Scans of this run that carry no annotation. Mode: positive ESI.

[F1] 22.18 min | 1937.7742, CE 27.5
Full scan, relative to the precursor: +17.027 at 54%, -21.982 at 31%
#Ion m/z	I(rel)
134.616	102
163.446	151
180.126	126
227.166	155
250.254	139
255.712	144
292.024	178
302.327	191
305.245	313
369.354	354
371.358	189
661.600	209
673.588	999
674.595	429
796.539	215

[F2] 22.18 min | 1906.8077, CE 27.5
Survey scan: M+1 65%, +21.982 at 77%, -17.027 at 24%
#Ion m/z	I(rel)
135.117	155
179.604	114
226.035	153
254.721	177
369.353	999
370.355	267
443.971	180
499.965	184
544.372	189
557.949	194
735.569	212
794.919	212
821.353	236
914.326	210
1096.549	227
1422.225	240
1711.556	263

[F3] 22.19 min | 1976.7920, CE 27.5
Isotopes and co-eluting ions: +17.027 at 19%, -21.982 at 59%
#Ion m/z	I(rel)
137.695	103
139.589	99
144.444	113
199.758	154
218.393	125
305.246	521
369.353	948
370.357	382
571.998	147
616.935	182
649.212	192
671.580	384
673.597	999
674.601	531
701.622	475

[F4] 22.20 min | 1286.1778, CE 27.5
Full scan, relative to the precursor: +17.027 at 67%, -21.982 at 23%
#Ion m/z	I(rel)
91.953	999
139.050	170
606.367	207
647.570	348
864.557	184

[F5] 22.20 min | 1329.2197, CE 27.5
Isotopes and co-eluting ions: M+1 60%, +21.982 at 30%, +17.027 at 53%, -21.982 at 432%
#Ion m/z	I(rel)
91.950	999
91.956	358
92.886	157
161.133	237
289.060	199
315.806	173
340.693	176
369.352	710
370.357	428
448.392	207
675.587	242
676.612	271
970.931	230

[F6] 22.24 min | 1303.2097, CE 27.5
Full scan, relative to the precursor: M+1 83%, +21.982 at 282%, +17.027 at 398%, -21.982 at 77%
#Ion m/z	I(rel)
91.950	999
114.850	147
171.793	186
227.876	174
257.050	182
322.773	176
345.901	174
369.351	337
391.234	178
516.623	195
548.190	238

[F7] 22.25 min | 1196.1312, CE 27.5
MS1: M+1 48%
#Ion m/z	I(rel)
91.951	999
137.980	321
409.206	329
429.177	306
548.333	316

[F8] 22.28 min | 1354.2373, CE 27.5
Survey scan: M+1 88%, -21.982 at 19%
#Ion m/z	I(rel)
109.079	47
180.857	39
233.915	43
307.262	47
333.277	590
369.354	215
462.820	42
675.604	56
701.622	999

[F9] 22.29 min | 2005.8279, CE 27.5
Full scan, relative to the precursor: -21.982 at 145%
#Ion m/z	I(rel)
147.117	73
161.133	115
162.137	65
164.336	64
165.164	79
168.731	65
175.148	64
200.963	79
243.211	108
245.225	70
257.228	103
365.571	84
369.354	999
370.356	626
371.357	103
558.044	100
673.590	110
701.622	280
1568.696	121
1619.429	119

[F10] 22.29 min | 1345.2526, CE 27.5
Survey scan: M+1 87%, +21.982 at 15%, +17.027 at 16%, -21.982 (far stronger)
#Ion m/z	I(rel)
109.894	116
147.117	286
160.185	110
161.133	153
267.974	121
274.695	124
369.353	999
370.356	177
379.060	117
514.909	140
592.039	121
895.300	116
933.461	150
1105.912	151

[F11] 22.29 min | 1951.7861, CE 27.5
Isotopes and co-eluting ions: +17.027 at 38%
#Ion m/z	I(rel)
135.117	100
155.678	66
161.132	199
199.776	84
243.288	96
277.216	158
305.246	127
328.306	100
369.353	999
370.354	555
382.414	106
458.106	105
645.561	347
673.596	205
675.611	205

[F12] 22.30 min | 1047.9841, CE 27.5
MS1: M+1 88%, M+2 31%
#Ion m/z	I(rel)
84.017	201
91.951	360
95.086	320
147.118	286
161.133	466
176.157	215
185.112	212
211.989	232
293.277	257
369.352	999
595.345	267
768.327	238

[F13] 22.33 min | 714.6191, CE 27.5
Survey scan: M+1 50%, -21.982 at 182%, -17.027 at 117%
#Ion m/z	I(rel)
91.952	999
162.023	349
245.009	318
275.815	320
369.353	342
377.389	361

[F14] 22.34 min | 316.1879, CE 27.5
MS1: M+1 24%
#Ion m/z	I(rel)
91.950	74
124.020	39
150.901	45
215.154	46
256.264	77
302.155	50
316.189	999

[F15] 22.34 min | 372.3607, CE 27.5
#Ion m/z	I(rel)
91.950	252
107.087	127
109.873	134
356.152	184
372.365	999

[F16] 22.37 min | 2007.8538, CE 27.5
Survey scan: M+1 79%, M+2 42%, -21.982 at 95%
#Ion m/z	I(rel)
139.493	96
145.702	97
168.609	142
288.539	138
307.261	188
333.278	279
347.627	153
673.693	194
675.607	337
701.623	999
702.628	247
763.763	185
849.336	214
952.235	220
1218.737	243
1481.284	216

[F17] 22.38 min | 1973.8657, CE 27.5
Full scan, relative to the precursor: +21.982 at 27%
#Ion m/z	I(rel)
147.117	124
147.127	30
149.133	36
161.133	104
175.148	60
179.196	32
203.180	35
206.006	34
212.080	40
215.181	49
233.227	55
243.211	83
258.393	37
301.997	38
306.253	38
313.433	36
320.280	38
355.239	39
369.353	999
370.355	183
476.369	45
610.862	50
927.630	48
1749.879	59

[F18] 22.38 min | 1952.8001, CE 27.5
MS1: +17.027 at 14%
#Ion m/z	I(rel)
161.132	187
173.393	167
191.104	193
227.564	229
277.214	244
307.262	444
369.353	471
492.518	262
645.562	409
646.568	543
647.570	343
675.609	999
1077.234	385
1530.873	384

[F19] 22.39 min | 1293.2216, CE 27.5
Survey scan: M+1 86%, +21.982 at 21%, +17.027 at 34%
#Ion m/z	I(rel)
91.952	704
123.117	109
133.101	90
135.117	202
147.118	142
260.083	95
273.919	115
369.353	999
779.435	108
1040.192	134

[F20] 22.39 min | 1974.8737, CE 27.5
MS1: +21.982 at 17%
#Ion m/z	I(rel)
147.117	108
149.133	40
161.133	135
175.148	57
203.180	35
215.181	50
233.227	61
243.212	48
247.246	32
257.228	45
259.243	52
273.260	44
369.352	999
370.355	195
879.089	41
1284.199	41

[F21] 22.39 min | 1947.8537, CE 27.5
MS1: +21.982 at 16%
#Ion m/z	I(rel)
135.116	81
147.117	85
161.133	122
197.361	39
243.211	65
247.973	51
279.795	43
369.352	999
370.358	170
553.139	57
816.427	67
980.820	57
1656.097	68

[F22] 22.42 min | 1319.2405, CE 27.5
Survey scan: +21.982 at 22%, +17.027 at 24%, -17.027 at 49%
#Ion m/z	I(rel)
91.949	343
91.955	133
147.117	167
149.132	88
161.133	170
175.149	90
297.225	75
369.353	999
370.358	82

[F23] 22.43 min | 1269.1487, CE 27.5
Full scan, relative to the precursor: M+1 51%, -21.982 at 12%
#Ion m/z	I(rel)
91.947	272
91.954	999
338.079	197
527.846	229
557.671	227
920.583	294

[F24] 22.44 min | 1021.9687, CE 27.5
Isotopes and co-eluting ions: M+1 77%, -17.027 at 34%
#Ion m/z	I(rel)
71.086	303
81.070	404
91.949	999
172.178	311
258.888	293
335.189	350
369.353	430
737.700	345

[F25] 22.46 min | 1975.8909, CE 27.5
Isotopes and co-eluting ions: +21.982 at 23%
#Ion m/z	I(rel)
139.556	69
147.117	142
161.132	135
183.397	78
190.333	115
202.495	81
266.099	90
369.353	999
369.396	134
370.356	230
424.656	117
602.086	115
653.653	115
746.056	124

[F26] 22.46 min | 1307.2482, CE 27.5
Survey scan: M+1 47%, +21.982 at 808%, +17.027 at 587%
#Ion m/z	I(rel)
91.953	999
161.134	524
369.351	697
377.968	428

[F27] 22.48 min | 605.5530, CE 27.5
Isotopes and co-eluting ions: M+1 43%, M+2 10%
#Ion m/z	I(rel)
57.070	677
71.086	999
83.086	501
93.037	787
95.086	994
109.102	697
203.043	502
222.099	464
254.791	545
342.803	457
583.175	482

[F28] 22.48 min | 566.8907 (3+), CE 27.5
#Ion m/z	I(rel)
122.742	244
130.131	246
153.164	271
181.348	291
181.777	374
226.952	999
346.905	395
533.501	478
666.980	457
725.235	492
969.258	523

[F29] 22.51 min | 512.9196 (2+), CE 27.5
#Ion m/z	I(rel)
91.949	999
91.955	530
135.791	400
154.005	400
158.966	445
171.727	429
180.731	405
205.751	441
488.564	537
724.241	447
905.859	477
1000.034	553

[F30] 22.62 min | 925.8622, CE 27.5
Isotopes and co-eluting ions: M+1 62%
#Ion m/z	I(rel)
91.953	385
115.064	111
317.861	150
474.188	132
557.456	467
622.328	125
925.856	999

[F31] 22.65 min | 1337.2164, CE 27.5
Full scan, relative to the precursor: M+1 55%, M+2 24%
#Ion m/z	I(rel)
135.011	662
137.857	626
360.305	778
470.283	785
661.473	711
908.942	789
1150.498	999

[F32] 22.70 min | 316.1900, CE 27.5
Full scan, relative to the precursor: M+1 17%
#Ion m/z	I(rel)
91.951	150
97.072	29
110.122	26
173.956	32
256.264	57
316.189	999

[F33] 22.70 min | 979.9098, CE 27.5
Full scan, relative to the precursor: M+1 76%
#Ion m/z	I(rel)
91.950	492
108.879	108
116.154	111
213.100	115
366.913	140
588.815	143
630.702	122
979.903	999

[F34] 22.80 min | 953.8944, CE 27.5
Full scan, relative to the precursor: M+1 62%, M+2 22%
#Ion m/z	I(rel)
71.065	40
91.951	280
279.306	46
295.996	49
401.804	52
422.813	46
464.515	48
528.539	53
556.138	50
585.485	167
742.767	52
953.890	999

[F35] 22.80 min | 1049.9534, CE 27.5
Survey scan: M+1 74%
#Ion m/z	I(rel)
91.947	315
91.953	999
95.086	207
99.934	236
119.109	195
240.896	221
402.213	185
1049.953	988

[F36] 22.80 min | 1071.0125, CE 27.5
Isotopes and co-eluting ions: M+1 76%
#Ion m/z	I(rel)
91.949	999
91.956	424
95.086	479
288.793	234
344.739	254
365.160	211
771.726	311
1008.832	303

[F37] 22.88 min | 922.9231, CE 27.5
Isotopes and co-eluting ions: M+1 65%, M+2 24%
#Ion m/z	I(rel)
71.086	849
85.101	507
91.953	999
212.179	293
510.699	279
772.830	336
784.020	315

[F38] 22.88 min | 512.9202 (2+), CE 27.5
#Ion m/z	I(rel)
77.334	369
91.950	999
161.841	446
207.044	489
234.276	405
240.965	441
241.912	465
272.410	468
273.252	423
416.349	481
556.385	532
723.170	473
917.591	596

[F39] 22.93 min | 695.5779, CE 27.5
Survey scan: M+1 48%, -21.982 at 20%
#Ion m/z	I(rel)
91.951	831
193.911	194
207.172	188
249.292	169
280.799	185
327.231	999
339.861	198
468.038	198
695.571	881

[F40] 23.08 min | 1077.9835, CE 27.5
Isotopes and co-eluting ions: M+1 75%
#Ion m/z	I(rel)
91.949	208
104.034	169
129.952	174
139.148	167
184.074	279
551.164	219
741.261	186
918.222	250
1077.978	999

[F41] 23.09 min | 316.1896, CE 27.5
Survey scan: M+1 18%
#Ion m/z	I(rel)
66.041	25
66.073	26
76.906	27
91.952	31
256.265	39
316.189	999

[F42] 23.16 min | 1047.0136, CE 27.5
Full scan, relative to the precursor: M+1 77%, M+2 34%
#Ion m/z	I(rel)
72.966	266
83.086	450
91.953	498
95.086	647
103.946	284
137.927	277
182.799	289
198.956	300
226.952	388
240.968	296
523.472	712
708.203	345
773.736	999

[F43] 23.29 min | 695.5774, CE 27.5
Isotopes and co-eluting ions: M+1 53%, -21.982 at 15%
#Ion m/z	I(rel)
69.028	204
91.953	669
256.085	283
302.261	309
327.231	999
695.571	609

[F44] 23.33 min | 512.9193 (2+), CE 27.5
#Ion m/z	I(rel)
91.950	999
91.954	688
95.352	662
128.514	518
151.934	568
201.855	589
293.060	563
303.107	600
794.082	686

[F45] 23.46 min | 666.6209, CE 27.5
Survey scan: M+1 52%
#Ion m/z	I(rel)
51.011	540
61.013	578
71.064	541
91.952	999

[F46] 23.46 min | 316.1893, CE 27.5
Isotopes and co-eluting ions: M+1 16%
#Ion m/z	I(rel)
53.906	28
56.907	24
91.949	82
256.264	41
260.127	28
314.060	31
316.190	999

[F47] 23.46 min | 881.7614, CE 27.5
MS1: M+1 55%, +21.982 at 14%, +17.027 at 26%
#Ion m/z	I(rel)
70.040	238
91.950	999
540.728	298
548.382	309
599.504	487
878.642	310
878.813	400

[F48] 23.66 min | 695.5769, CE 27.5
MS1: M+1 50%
#Ion m/z	I(rel)
59.899	108
91.949	232
91.955	172
172.114	96
204.206	88
265.827	94
327.231	999
695.578	547

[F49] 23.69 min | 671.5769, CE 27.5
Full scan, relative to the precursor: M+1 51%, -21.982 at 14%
#Ion m/z	I(rel)
91.949	222
203.067	133
280.264	140
289.819	125
303.231	999
346.996	146
369.358	143
382.469	166
671.580	679

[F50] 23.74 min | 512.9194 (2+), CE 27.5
#Ion m/z	I(rel)
90.848	333
91.951	999
105.038	337
220.989	350
274.775	326
726.793	420

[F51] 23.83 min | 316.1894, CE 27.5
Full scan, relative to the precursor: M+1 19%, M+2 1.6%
#Ion m/z	I(rel)
60.938	25
65.918	23
85.908	28
91.950	101
91.956	34
256.264	69
260.127	63
316.189	999

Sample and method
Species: Mus musculus
MS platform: Thermo Q Exactive Orbitrap
Study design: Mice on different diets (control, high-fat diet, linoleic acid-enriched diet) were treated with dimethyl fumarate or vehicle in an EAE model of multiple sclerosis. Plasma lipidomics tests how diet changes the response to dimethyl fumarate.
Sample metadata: material: blood plasma; medium: linoleic acid-enriched diet; treatment: dimethyl fumarate; diet: LA; sample source: Plasma
Project: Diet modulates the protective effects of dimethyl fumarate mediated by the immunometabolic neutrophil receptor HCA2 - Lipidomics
